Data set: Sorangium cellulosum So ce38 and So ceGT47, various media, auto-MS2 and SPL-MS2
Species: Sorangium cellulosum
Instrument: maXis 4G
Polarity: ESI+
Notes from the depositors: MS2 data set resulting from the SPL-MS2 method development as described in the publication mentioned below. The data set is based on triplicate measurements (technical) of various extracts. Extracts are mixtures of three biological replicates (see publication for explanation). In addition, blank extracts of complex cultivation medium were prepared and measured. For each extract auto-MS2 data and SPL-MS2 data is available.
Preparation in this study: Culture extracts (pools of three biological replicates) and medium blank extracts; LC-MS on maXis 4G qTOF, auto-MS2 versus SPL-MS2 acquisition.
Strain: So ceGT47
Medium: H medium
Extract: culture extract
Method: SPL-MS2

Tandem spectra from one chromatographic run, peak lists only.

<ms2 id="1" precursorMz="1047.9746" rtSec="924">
<peaks>
  <p mz="462.230" intensity="10"/>
  <p mz="533.492" intensity="16"/>
  <p mz="573.266" intensity="19"/>
  <p mz="636.499" intensity="16"/>
  <p mz="674.513" intensity="13"/>
  <p mz="700.523" intensity="13"/>
  <p mz="701.522" intensity="10"/>
  <p mz="879.446" intensity="13"/>
  <p mz="939.470" intensity="100"/>
  <p mz="940.471" intensity="61"/>
  <p mz="941.478" intensity="27"/>
  <p mz="951.471" intensity="10"/>
  <p mz="989.559" intensity="15"/>
  <p mz="990.560" intensity="12"/>
  <p mz="1007.574" intensity="25"/>
  <p mz="1008.585" intensity="19"/>
  <p mz="1029.553" intensity="10"/>
  <p mz="1030.550" intensity="13"/>
  <p mz="1031.565" intensity="12"/>
</peaks>
</ms2>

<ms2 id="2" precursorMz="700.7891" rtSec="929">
<peaks>
  <p mz="279.268" intensity="4"/>
  <p mz="306.278" intensity="7"/>
  <p mz="321.279" intensity="4"/>
  <p mz="395.252" intensity="4"/>
  <p mz="558.528" intensity="4"/>
  <p mz="559.507" intensity="100"/>
  <p mz="560.512" intensity="29"/>
  <p mz="561.515" intensity="12"/>
  <p mz="562.517" intensity="5"/>
  <p mz="636.500" intensity="6"/>
  <p mz="674.514" intensity="6"/>
  <p mz="688.526" intensity="5"/>
</peaks>
</ms2>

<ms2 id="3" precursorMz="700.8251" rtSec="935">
<peaks>
  <p mz="261.255" intensity="5"/>
  <p mz="279.268" intensity="8"/>
  <p mz="306.279" intensity="12"/>
  <p mz="307.282" intensity="4"/>
  <p mz="321.278" intensity="5"/>
  <p mz="395.257" intensity="5"/>
  <p mz="438.297" intensity="5"/>
  <p mz="540.510" intensity="4"/>
  <p mz="558.522" intensity="5"/>
  <p mz="559.508" intensity="100"/>
  <p mz="560.510" intensity="47"/>
  <p mz="561.516" intensity="11"/>
</peaks>
</ms2>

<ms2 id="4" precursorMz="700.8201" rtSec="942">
<peaks>
  <p mz="306.278" intensity="12"/>
  <p mz="493.257" intensity="6"/>
  <p mz="540.510" intensity="7"/>
  <p mz="559.508" intensity="100"/>
  <p mz="560.511" intensity="51"/>
  <p mz="561.514" intensity="10"/>
  <p mz="636.523" intensity="6"/>
  <p mz="674.503" intensity="5"/>
</peaks>
</ms2>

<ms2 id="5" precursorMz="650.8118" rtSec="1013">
<peaks>
  <p mz="211.243" intensity="6"/>
  <p mz="268.263" intensity="8"/>
  <p mz="283.262" intensity="5"/>
  <p mz="383.256" intensity="10"/>
  <p mz="495.480" intensity="11"/>
  <p mz="496.486" intensity="6"/>
  <p mz="509.492" intensity="100"/>
  <p mz="510.494" intensity="41"/>
  <p mz="511.498" intensity="9"/>
  <p mz="634.515" intensity="9"/>
</peaks>
</ms2>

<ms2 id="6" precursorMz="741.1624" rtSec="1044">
<peaks>
  <p mz="285.258" intensity="2"/>
  <p mz="286.261" intensity="2"/>
  <p mz="302.284" intensity="2"/>
  <p mz="341.303" intensity="1"/>
  <p mz="358.305" intensity="1"/>
  <p mz="376.320" intensity="4"/>
  <p mz="381.297" intensity="100"/>
  <p mz="382.301" intensity="27"/>
  <p mz="383.303" intensity="4"/>
  <p mz="564.512" intensity="2"/>
  <p mz="582.522" intensity="6"/>
  <p mz="583.525" intensity="2"/>
  <p mz="584.536" intensity="2"/>
  <p mz="600.534" intensity="11"/>
  <p mz="601.536" intensity="6"/>
  <p mz="602.543" intensity="2"/>
</peaks>
</ms2>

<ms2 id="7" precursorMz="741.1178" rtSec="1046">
<peaks>
  <p mz="207.212" intensity="2"/>
  <p mz="280.261" intensity="2"/>
  <p mz="285.258" intensity="4"/>
  <p mz="302.284" intensity="4"/>
  <p mz="304.298" intensity="3"/>
  <p mz="306.282" intensity="2"/>
  <p mz="341.304" intensity="2"/>
  <p mz="376.320" intensity="5"/>
  <p mz="377.326" intensity="2"/>
  <p mz="381.297" intensity="100"/>
  <p mz="382.300" intensity="25"/>
  <p mz="383.302" intensity="5"/>
  <p mz="564.515" intensity="3"/>
  <p mz="565.516" intensity="2"/>
  <p mz="582.526" intensity="11"/>
  <p mz="583.528" intensity="4"/>
  <p mz="584.536" intensity="4"/>
  <p mz="586.550" intensity="1"/>
  <p mz="600.533" intensity="21"/>
  <p mz="601.538" intensity="10"/>
  <p mz="602.549" intensity="4"/>
  <p mz="603.553" intensity="2"/>
</peaks>
</ms2>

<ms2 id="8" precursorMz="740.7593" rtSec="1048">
<peaks>
  <p mz="280.265" intensity="10"/>
  <p mz="285.257" intensity="14"/>
  <p mz="302.284" intensity="10"/>
  <p mz="303.290" intensity="5"/>
  <p mz="304.301" intensity="6"/>
  <p mz="306.280" intensity="5"/>
  <p mz="376.320" intensity="11"/>
  <p mz="377.328" intensity="5"/>
  <p mz="381.296" intensity="100"/>
  <p mz="382.301" intensity="34"/>
  <p mz="383.305" intensity="5"/>
  <p mz="564.513" intensity="16"/>
  <p mz="582.522" intensity="29"/>
  <p mz="583.525" intensity="9"/>
  <p mz="584.536" intensity="6"/>
  <p mz="600.534" intensity="62"/>
  <p mz="601.537" intensity="37"/>
  <p mz="602.544" intensity="6"/>
  <p mz="603.558" intensity="5"/>
  <p mz="604.560" intensity="4"/>
</peaks>
</ms2>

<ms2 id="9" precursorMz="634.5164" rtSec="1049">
<peaks>
  <p mz="237.223" intensity="7"/>
  <p mz="251.237" intensity="10"/>
  <p mz="255.266" intensity="20"/>
  <p mz="269.284" intensity="37"/>
  <p mz="347.304" intensity="26"/>
  <p mz="351.302" intensity="9"/>
  <p mz="352.286" intensity="8"/>
  <p mz="365.316" intensity="100"/>
  <p mz="366.301" intensity="34"/>
  <p mz="369.236" intensity="7"/>
  <p mz="369.311" intensity="29"/>
  <p mz="383.326" intensity="79"/>
  <p mz="384.330" intensity="20"/>
  <p mz="387.320" intensity="7"/>
  <p mz="401.336" intensity="33"/>
  <p mz="402.339" intensity="7"/>
  <p mz="495.475" intensity="25"/>
  <p mz="496.481" intensity="13"/>
  <p mz="591.475" intensity="14"/>
  <p mz="593.489" intensity="13"/>
  <p mz="600.538" intensity="7"/>
  <p mz="619.539" intensity="20"/>
</peaks>
</ms2>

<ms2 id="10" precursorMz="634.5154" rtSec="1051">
<peaks>
  <p mz="251.236" intensity="12"/>
  <p mz="255.268" intensity="11"/>
  <p mz="268.261" intensity="7"/>
  <p mz="269.284" intensity="37"/>
  <p mz="271.263" intensity="8"/>
  <p mz="306.281" intensity="14"/>
  <p mz="347.304" intensity="23"/>
  <p mz="351.302" intensity="16"/>
  <p mz="365.315" intensity="100"/>
  <p mz="366.302" intensity="40"/>
  <p mz="369.310" intensity="27"/>
  <p mz="383.255" intensity="8"/>
  <p mz="383.326" intensity="74"/>
  <p mz="384.326" intensity="14"/>
  <p mz="401.337" intensity="29"/>
  <p mz="495.477" intensity="31"/>
  <p mz="591.478" intensity="11"/>
  <p mz="593.486" intensity="15"/>
  <p mz="600.535" intensity="8"/>
  <p mz="601.535" intensity="9"/>
  <p mz="619.538" intensity="12"/>
  <p mz="634.516" intensity="8"/>
</peaks>
</ms2>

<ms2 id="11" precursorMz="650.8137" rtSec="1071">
<peaks>
  <p mz="267.265" intensity="5"/>
  <p mz="268.265" intensity="6"/>
  <p mz="351.302" intensity="5"/>
  <p mz="363.302" intensity="7"/>
  <p mz="379.332" intensity="5"/>
  <p mz="381.312" intensity="8"/>
  <p mz="382.314" intensity="6"/>
  <p mz="383.325" intensity="5"/>
  <p mz="426.295" intensity="5"/>
  <p mz="495.476" intensity="6"/>
  <p mz="509.491" intensity="100"/>
  <p mz="510.495" intensity="27"/>
  <p mz="511.497" intensity="10"/>
  <p mz="625.551" intensity="6"/>
</peaks>
</ms2>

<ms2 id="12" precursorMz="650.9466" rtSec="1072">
<peaks>
  <p mz="268.265" intensity="9"/>
  <p mz="363.301" intensity="7"/>
  <p mz="365.316" intensity="6"/>
  <p mz="366.316" intensity="5"/>
  <p mz="369.312" intensity="5"/>
  <p mz="379.328" intensity="4"/>
  <p mz="381.311" intensity="4"/>
  <p mz="382.314" intensity="4"/>
  <p mz="383.257" intensity="4"/>
  <p mz="383.323" intensity="6"/>
  <p mz="385.341" intensity="6"/>
  <p mz="397.340" intensity="5"/>
  <p mz="399.323" intensity="4"/>
  <p mz="495.473" intensity="4"/>
  <p mz="509.492" intensity="100"/>
  <p mz="510.495" intensity="40"/>
  <p mz="511.498" intensity="6"/>
  <p mz="512.507" intensity="5"/>
  <p mz="633.558" intensity="4"/>
</peaks>
</ms2>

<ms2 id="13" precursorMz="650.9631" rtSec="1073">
<peaks>
  <p mz="268.265" intensity="9"/>
  <p mz="363.300" intensity="6"/>
  <p mz="364.281" intensity="6"/>
  <p mz="365.314" intensity="6"/>
  <p mz="369.312" intensity="4"/>
  <p mz="379.333" intensity="4"/>
  <p mz="381.311" intensity="6"/>
  <p mz="382.314" intensity="4"/>
  <p mz="383.256" intensity="4"/>
  <p mz="383.329" intensity="6"/>
  <p mz="495.475" intensity="5"/>
  <p mz="509.492" intensity="100"/>
  <p mz="510.496" intensity="35"/>
  <p mz="511.497" intensity="4"/>
  <p mz="622.513" intensity="6"/>
  <p mz="634.511" intensity="4"/>
  <p mz="636.534" intensity="5"/>
  <p mz="648.507" intensity="4"/>
</peaks>
</ms2>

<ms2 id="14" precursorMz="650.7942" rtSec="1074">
<peaks>
  <p mz="268.263" intensity="10"/>
  <p mz="363.306" intensity="4"/>
  <p mz="379.332" intensity="8"/>
  <p mz="381.312" intensity="7"/>
  <p mz="383.254" intensity="5"/>
  <p mz="397.342" intensity="5"/>
  <p mz="415.351" intensity="4"/>
  <p mz="507.478" intensity="5"/>
  <p mz="509.492" intensity="100"/>
  <p mz="510.494" intensity="41"/>
  <p mz="511.498" intensity="7"/>
  <p mz="625.554" intensity="5"/>
</peaks>
</ms2>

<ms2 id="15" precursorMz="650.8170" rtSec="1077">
<peaks>
  <p mz="268.267" intensity="10"/>
  <p mz="351.298" intensity="4"/>
  <p mz="365.318" intensity="5"/>
  <p mz="409.342" intensity="5"/>
  <p mz="410.345" intensity="4"/>
  <p mz="509.491" intensity="100"/>
  <p mz="510.496" intensity="29"/>
  <p mz="511.496" intensity="7"/>
  <p mz="634.520" intensity="6"/>
</peaks>
</ms2>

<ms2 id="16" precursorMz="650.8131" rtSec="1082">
<peaks>
  <p mz="268.262" intensity="15"/>
  <p mz="277.254" intensity="6"/>
  <p mz="283.265" intensity="6"/>
  <p mz="391.328" intensity="8"/>
  <p mz="409.335" intensity="5"/>
  <p mz="507.475" intensity="7"/>
  <p mz="509.492" intensity="100"/>
  <p mz="510.494" intensity="30"/>
  <p mz="511.499" intensity="7"/>
  <p mz="622.513" intensity="6"/>
  <p mz="636.540" intensity="5"/>
  <p mz="639.567" intensity="9"/>
</peaks>
</ms2>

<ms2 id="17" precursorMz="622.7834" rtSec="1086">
<peaks>
  <p mz="173.020" intensity="7"/>
  <p mz="180.042" intensity="8"/>
  <p mz="197.226" intensity="12"/>
  <p mz="227.238" intensity="7"/>
  <p mz="241.252" intensity="9"/>
  <p mz="255.268" intensity="100"/>
  <p mz="256.272" intensity="24"/>
  <p mz="269.284" intensity="68"/>
  <p mz="270.287" intensity="12"/>
  <p mz="271.262" intensity="31"/>
  <p mz="272.267" intensity="10"/>
  <p mz="285.279" intensity="22"/>
  <p mz="365.244" intensity="10"/>
  <p mz="369.238" intensity="30"/>
  <p mz="370.240" intensity="10"/>
  <p mz="383.256" intensity="15"/>
  <p mz="481.495" intensity="17"/>
  <p mz="482.499" intensity="11"/>
  <p mz="579.474" intensity="79"/>
  <p mz="580.478" intensity="24"/>
  <p mz="581.478" intensity="7"/>
</peaks>
</ms2>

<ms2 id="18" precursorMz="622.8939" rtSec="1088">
<peaks>
  <p mz="197.227" intensity="13"/>
  <p mz="211.243" intensity="10"/>
  <p mz="241.253" intensity="6"/>
  <p mz="253.255" intensity="6"/>
  <p mz="255.268" intensity="99"/>
  <p mz="256.271" intensity="22"/>
  <p mz="269.284" intensity="79"/>
  <p mz="270.288" intensity="21"/>
  <p mz="271.263" intensity="42"/>
  <p mz="272.265" intensity="7"/>
  <p mz="285.278" intensity="23"/>
  <p mz="286.282" intensity="5"/>
  <p mz="351.232" intensity="5"/>
  <p mz="365.244" intensity="17"/>
  <p mz="369.239" intensity="26"/>
  <p mz="370.238" intensity="9"/>
  <p mz="383.257" intensity="12"/>
  <p mz="481.498" intensity="18"/>
  <p mz="482.501" intensity="7"/>
  <p mz="579.473" intensity="100"/>
  <p mz="580.478" intensity="26"/>
  <p mz="581.481" intensity="8"/>
</peaks>
</ms2>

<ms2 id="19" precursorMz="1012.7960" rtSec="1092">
<peaks>
  <p mz="255.269" intensity="40"/>
  <p mz="256.270" intensity="5"/>
  <p mz="269.284" intensity="27"/>
  <p mz="270.284" intensity="8"/>
  <p mz="271.262" intensity="16"/>
  <p mz="285.278" intensity="7"/>
  <p mz="286.282" intensity="5"/>
  <p mz="369.240" intensity="6"/>
  <p mz="383.255" intensity="8"/>
  <p mz="383.325" intensity="5"/>
  <p mz="481.500" intensity="10"/>
  <p mz="482.499" intensity="5"/>
  <p mz="509.488" intensity="4"/>
  <p mz="579.472" intensity="97"/>
  <p mz="580.478" intensity="30"/>
  <p mz="581.475" intensity="13"/>
  <p mz="622.515" intensity="100"/>
  <p mz="623.520" intensity="44"/>
  <p mz="624.523" intensity="8"/>
  <p mz="653.586" intensity="9"/>
  <p mz="654.596" intensity="5"/>
</peaks>
</ms2>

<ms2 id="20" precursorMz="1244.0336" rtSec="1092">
<peaks>
  <p mz="255.269" intensity="6"/>
  <p mz="269.282" intensity="4"/>
  <p mz="579.475" intensity="46"/>
  <p mz="580.477" intensity="15"/>
  <p mz="581.477" intensity="5"/>
  <p mz="622.516" intensity="100"/>
  <p mz="623.519" intensity="46"/>
  <p mz="624.519" intensity="9"/>
  <p mz="639.566" intensity="3"/>
</peaks>
</ms2>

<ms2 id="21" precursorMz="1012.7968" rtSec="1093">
<peaks>
  <p mz="255.268" intensity="16"/>
  <p mz="269.284" intensity="11"/>
  <p mz="271.263" intensity="7"/>
  <p mz="272.267" intensity="5"/>
  <p mz="285.279" intensity="8"/>
  <p mz="369.239" intensity="7"/>
  <p mz="391.281" intensity="5"/>
  <p mz="413.261" intensity="4"/>
  <p mz="436.336" intensity="4"/>
  <p mz="579.474" intensity="57"/>
  <p mz="580.476" intensity="21"/>
  <p mz="581.479" intensity="5"/>
  <p mz="622.515" intensity="100"/>
  <p mz="623.519" intensity="33"/>
  <p mz="624.525" intensity="9"/>
  <p mz="636.531" intensity="5"/>
  <p mz="648.531" intensity="4"/>
  <p mz="653.584" intensity="13"/>
  <p mz="654.585" intensity="8"/>
  <p mz="660.532" intensity="8"/>
</peaks>
</ms2>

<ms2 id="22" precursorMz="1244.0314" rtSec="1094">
<peaks>
  <p mz="255.267" intensity="4"/>
  <p mz="269.283" intensity="3"/>
  <p mz="271.262" intensity="3"/>
  <p mz="369.244" intensity="3"/>
  <p mz="481.494" intensity="4"/>
  <p mz="579.473" intensity="30"/>
  <p mz="580.478" intensity="18"/>
  <p mz="581.478" intensity="5"/>
  <p mz="622.516" intensity="100"/>
  <p mz="623.521" intensity="35"/>
  <p mz="624.521" intensity="9"/>
  <p mz="653.585" intensity="4"/>
</peaks>
</ms2>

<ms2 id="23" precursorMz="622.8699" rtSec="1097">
<peaks>
  <p mz="197.227" intensity="6"/>
  <p mz="211.243" intensity="5"/>
  <p mz="227.238" intensity="8"/>
  <p mz="241.252" intensity="13"/>
  <p mz="255.269" intensity="94"/>
  <p mz="256.272" intensity="25"/>
  <p mz="267.268" intensity="5"/>
  <p mz="269.284" intensity="76"/>
  <p mz="270.287" intensity="32"/>
  <p mz="271.262" intensity="35"/>
  <p mz="272.266" intensity="9"/>
  <p mz="285.279" intensity="28"/>
  <p mz="286.282" intensity="7"/>
  <p mz="365.243" intensity="13"/>
  <p mz="369.240" intensity="36"/>
  <p mz="370.242" intensity="6"/>
  <p mz="383.254" intensity="11"/>
  <p mz="481.495" intensity="25"/>
  <p mz="482.502" intensity="10"/>
  <p mz="579.473" intensity="100"/>
  <p mz="580.477" intensity="37"/>
  <p mz="581.480" intensity="9"/>
</peaks>
</ms2>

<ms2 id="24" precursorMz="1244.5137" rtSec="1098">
<peaks>
  <p mz="255.268" intensity="7"/>
  <p mz="269.284" intensity="3"/>
  <p mz="509.490" intensity="2"/>
  <p mz="579.474" intensity="34"/>
  <p mz="580.477" intensity="14"/>
  <p mz="581.478" intensity="5"/>
  <p mz="605.475" intensity="3"/>
  <p mz="622.516" intensity="100"/>
  <p mz="623.519" intensity="45"/>
  <p mz="624.523" intensity="9"/>
  <p mz="653.579" intensity="5"/>
</peaks>
</ms2>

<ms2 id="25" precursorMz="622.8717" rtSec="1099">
<peaks>
  <p mz="180.043" intensity="8"/>
  <p mz="197.227" intensity="8"/>
  <p mz="211.245" intensity="5"/>
  <p mz="227.238" intensity="7"/>
  <p mz="241.252" intensity="5"/>
  <p mz="255.268" intensity="94"/>
  <p mz="256.272" intensity="22"/>
  <p mz="269.284" intensity="89"/>
  <p mz="270.286" intensity="23"/>
  <p mz="271.263" intensity="33"/>
  <p mz="285.278" intensity="27"/>
  <p mz="351.227" intensity="5"/>
  <p mz="365.244" intensity="11"/>
  <p mz="369.240" intensity="34"/>
  <p mz="370.243" intensity="7"/>
  <p mz="383.255" intensity="11"/>
  <p mz="481.497" intensity="18"/>
  <p mz="482.498" intensity="8"/>
  <p mz="524.539" intensity="6"/>
  <p mz="579.474" intensity="100"/>
  <p mz="580.477" intensity="38"/>
  <p mz="581.481" intensity="13"/>
</peaks>
</ms2>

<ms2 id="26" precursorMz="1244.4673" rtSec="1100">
<peaks>
  <p mz="255.269" intensity="6"/>
  <p mz="269.283" intensity="7"/>
  <p mz="271.262" intensity="2"/>
  <p mz="285.275" intensity="3"/>
  <p mz="481.496" intensity="4"/>
  <p mz="579.474" intensity="37"/>
  <p mz="580.476" intensity="14"/>
  <p mz="605.485" intensity="3"/>
  <p mz="622.517" intensity="100"/>
  <p mz="622.597" intensity="3"/>
  <p mz="623.518" intensity="53"/>
  <p mz="624.521" intensity="8"/>
  <p mz="653.579" intensity="3"/>
</peaks>
</ms2>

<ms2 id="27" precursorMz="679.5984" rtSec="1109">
<peaks>
  <p mz="201.124" intensity="7"/>
  <p mz="202.121" intensity="6"/>
  <p mz="277.252" intensity="15"/>
  <p mz="373.321" intensity="6"/>
  <p mz="385.341" intensity="26"/>
  <p mz="391.331" intensity="29"/>
  <p mz="392.326" intensity="15"/>
  <p mz="393.319" intensity="6"/>
  <p mz="409.342" intensity="51"/>
  <p mz="410.346" intensity="14"/>
  <p mz="411.349" intensity="5"/>
  <p mz="427.352" intensity="12"/>
  <p mz="535.506" intensity="23"/>
  <p mz="536.512" intensity="19"/>
  <p mz="537.516" intensity="9"/>
  <p mz="622.515" intensity="41"/>
  <p mz="623.519" intensity="12"/>
  <p mz="624.524" intensity="6"/>
  <p mz="636.534" intensity="6"/>
  <p mz="648.531" intensity="10"/>
  <p mz="661.583" intensity="6"/>
  <p mz="679.597" intensity="100"/>
</peaks>
</ms2>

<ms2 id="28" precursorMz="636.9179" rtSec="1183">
<peaks>
  <p mz="211.242" intensity="6"/>
  <p mz="241.253" intensity="4"/>
  <p mz="267.270" intensity="3"/>
  <p mz="269.284" intensity="100"/>
  <p mz="270.288" intensity="16"/>
  <p mz="271.288" intensity="7"/>
  <p mz="285.278" intensity="14"/>
  <p mz="286.281" intensity="7"/>
  <p mz="365.245" intensity="6"/>
  <p mz="366.248" intensity="4"/>
  <p mz="383.255" intensity="19"/>
  <p mz="384.260" intensity="5"/>
  <p mz="495.474" intensity="5"/>
  <p mz="495.509" intensity="5"/>
  <p mz="593.490" intensity="46"/>
  <p mz="594.493" intensity="17"/>
  <p mz="595.495" intensity="5"/>
  <p mz="622.509" intensity="5"/>
  <p mz="623.522" intensity="4"/>
</peaks>
</ms2>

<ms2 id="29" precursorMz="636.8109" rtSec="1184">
<peaks>
  <p mz="211.241" intensity="12"/>
  <p mz="267.269" intensity="4"/>
  <p mz="269.284" intensity="100"/>
  <p mz="270.288" intensity="30"/>
  <p mz="285.279" intensity="31"/>
  <p mz="365.245" intensity="6"/>
  <p mz="366.248" intensity="4"/>
  <p mz="383.256" intensity="19"/>
  <p mz="384.256" intensity="5"/>
  <p mz="495.514" intensity="12"/>
  <p mz="593.489" intensity="61"/>
  <p mz="594.493" intensity="31"/>
  <p mz="595.495" intensity="5"/>
  <p mz="622.516" intensity="9"/>
  <p mz="623.519" intensity="5"/>
</peaks>
</ms2>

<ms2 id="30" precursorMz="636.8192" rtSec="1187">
<peaks>
  <p mz="211.244" intensity="9"/>
  <p mz="241.253" intensity="11"/>
  <p mz="269.284" intensity="100"/>
  <p mz="270.288" intensity="27"/>
  <p mz="285.279" intensity="33"/>
  <p mz="286.282" intensity="12"/>
  <p mz="287.290" intensity="5"/>
  <p mz="365.246" intensity="6"/>
  <p mz="383.255" intensity="32"/>
  <p mz="495.475" intensity="6"/>
  <p mz="495.513" intensity="12"/>
  <p mz="593.489" intensity="60"/>
  <p mz="594.491" intensity="29"/>
  <p mz="595.493" intensity="7"/>
  <p mz="622.522" intensity="5"/>
</peaks>
</ms2>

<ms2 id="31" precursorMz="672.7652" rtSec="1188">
<peaks>
  <p mz="269.283" intensity="7"/>
  <p mz="278.247" intensity="7"/>
  <p mz="279.267" intensity="6"/>
  <p mz="306.278" intensity="5"/>
  <p mz="495.510" intensity="5"/>
  <p mz="531.476" intensity="100"/>
  <p mz="532.480" intensity="40"/>
  <p mz="533.489" intensity="17"/>
  <p mz="534.489" intensity="6"/>
  <p mz="535.500" intensity="5"/>
</peaks>
</ms2>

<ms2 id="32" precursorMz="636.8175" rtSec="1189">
<peaks>
  <p mz="211.243" intensity="16"/>
  <p mz="241.253" intensity="10"/>
  <p mz="269.284" intensity="100"/>
  <p mz="270.287" intensity="18"/>
  <p mz="285.279" intensity="27"/>
  <p mz="286.283" intensity="7"/>
  <p mz="365.244" intensity="10"/>
  <p mz="366.248" intensity="5"/>
  <p mz="383.253" intensity="33"/>
  <p mz="384.255" intensity="6"/>
  <p mz="495.514" intensity="8"/>
  <p mz="496.519" intensity="5"/>
  <p mz="593.489" intensity="64"/>
  <p mz="594.492" intensity="22"/>
  <p mz="595.499" intensity="8"/>
</peaks>
</ms2>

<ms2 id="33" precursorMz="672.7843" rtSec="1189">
<peaks>
  <p mz="269.286" intensity="7"/>
  <p mz="278.249" intensity="17"/>
  <p mz="279.251" intensity="5"/>
  <p mz="279.268" intensity="8"/>
  <p mz="365.246" intensity="4"/>
  <p mz="531.478" intensity="100"/>
  <p mz="532.481" intensity="45"/>
  <p mz="533.487" intensity="11"/>
  <p mz="593.488" intensity="4"/>
</peaks>
</ms2>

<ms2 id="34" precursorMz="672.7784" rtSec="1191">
<peaks>
  <p mz="269.283" intensity="4"/>
  <p mz="278.248" intensity="11"/>
  <p mz="279.266" intensity="5"/>
  <p mz="438.290" intensity="4"/>
  <p mz="531.477" intensity="100"/>
  <p mz="532.480" intensity="36"/>
  <p mz="533.484" intensity="7"/>
  <p mz="593.493" intensity="4"/>
</peaks>
</ms2>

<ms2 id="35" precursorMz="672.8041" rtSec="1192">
<peaks>
  <p mz="261.258" intensity="4"/>
  <p mz="269.282" intensity="6"/>
  <p mz="278.247" intensity="9"/>
  <p mz="279.251" intensity="4"/>
  <p mz="279.267" intensity="9"/>
  <p mz="285.281" intensity="6"/>
  <p mz="309.280" intensity="5"/>
  <p mz="395.256" intensity="6"/>
  <p mz="531.476" intensity="100"/>
  <p mz="532.480" intensity="43"/>
  <p mz="533.485" intensity="14"/>
  <p mz="593.493" intensity="5"/>
</peaks>
</ms2>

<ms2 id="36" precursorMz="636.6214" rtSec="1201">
<peaks>
  <p mz="173.020" intensity="6"/>
  <p mz="211.242" intensity="11"/>
  <p mz="241.251" intensity="9"/>
  <p mz="268.266" intensity="5"/>
  <p mz="269.284" intensity="100"/>
  <p mz="270.288" intensity="17"/>
  <p mz="285.279" intensity="24"/>
  <p mz="286.282" intensity="8"/>
  <p mz="365.245" intensity="7"/>
  <p mz="383.256" intensity="28"/>
  <p mz="493.461" intensity="32"/>
  <p mz="494.462" intensity="16"/>
  <p mz="495.469" intensity="7"/>
  <p mz="495.511" intensity="8"/>
  <p mz="496.514" intensity="8"/>
  <p mz="593.487" intensity="64"/>
  <p mz="594.491" intensity="29"/>
  <p mz="595.493" intensity="8"/>
  <p mz="622.510" intensity="5"/>
</peaks>
</ms2>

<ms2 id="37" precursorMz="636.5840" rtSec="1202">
<peaks>
  <p mz="211.241" intensity="8"/>
  <p mz="241.254" intensity="6"/>
  <p mz="269.284" intensity="100"/>
  <p mz="270.287" intensity="18"/>
  <p mz="285.278" intensity="30"/>
  <p mz="286.285" intensity="8"/>
  <p mz="365.245" intensity="8"/>
  <p mz="383.255" intensity="21"/>
  <p mz="493.461" intensity="32"/>
  <p mz="494.462" intensity="15"/>
  <p mz="495.512" intensity="13"/>
  <p mz="593.488" intensity="68"/>
  <p mz="594.491" intensity="14"/>
  <p mz="595.492" intensity="6"/>
  <p mz="622.517" intensity="7"/>
</peaks>
</ms2>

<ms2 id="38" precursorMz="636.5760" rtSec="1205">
<peaks>
  <p mz="173.021" intensity="6"/>
  <p mz="241.254" intensity="9"/>
  <p mz="267.265" intensity="6"/>
  <p mz="269.284" intensity="100"/>
  <p mz="270.287" intensity="22"/>
  <p mz="285.278" intensity="31"/>
  <p mz="286.283" intensity="7"/>
  <p mz="365.245" intensity="15"/>
  <p mz="383.255" intensity="29"/>
  <p mz="384.258" intensity="8"/>
  <p mz="493.460" intensity="50"/>
  <p mz="494.460" intensity="10"/>
  <p mz="495.469" intensity="11"/>
  <p mz="495.511" intensity="15"/>
  <p mz="593.490" intensity="50"/>
  <p mz="594.493" intensity="19"/>
  <p mz="595.496" intensity="5"/>
</peaks>
</ms2>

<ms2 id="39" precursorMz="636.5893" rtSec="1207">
<peaks>
  <p mz="211.242" intensity="7"/>
  <p mz="241.254" intensity="6"/>
  <p mz="267.269" intensity="8"/>
  <p mz="269.284" intensity="100"/>
  <p mz="270.287" intensity="22"/>
  <p mz="285.279" intensity="33"/>
  <p mz="286.284" intensity="5"/>
  <p mz="365.244" intensity="5"/>
  <p mz="383.254" intensity="19"/>
  <p mz="384.256" intensity="7"/>
  <p mz="493.460" intensity="45"/>
  <p mz="494.463" intensity="11"/>
  <p mz="495.467" intensity="7"/>
  <p mz="495.512" intensity="6"/>
  <p mz="593.488" intensity="61"/>
  <p mz="594.492" intensity="16"/>
  <p mz="622.513" intensity="5"/>
</peaks>
</ms2>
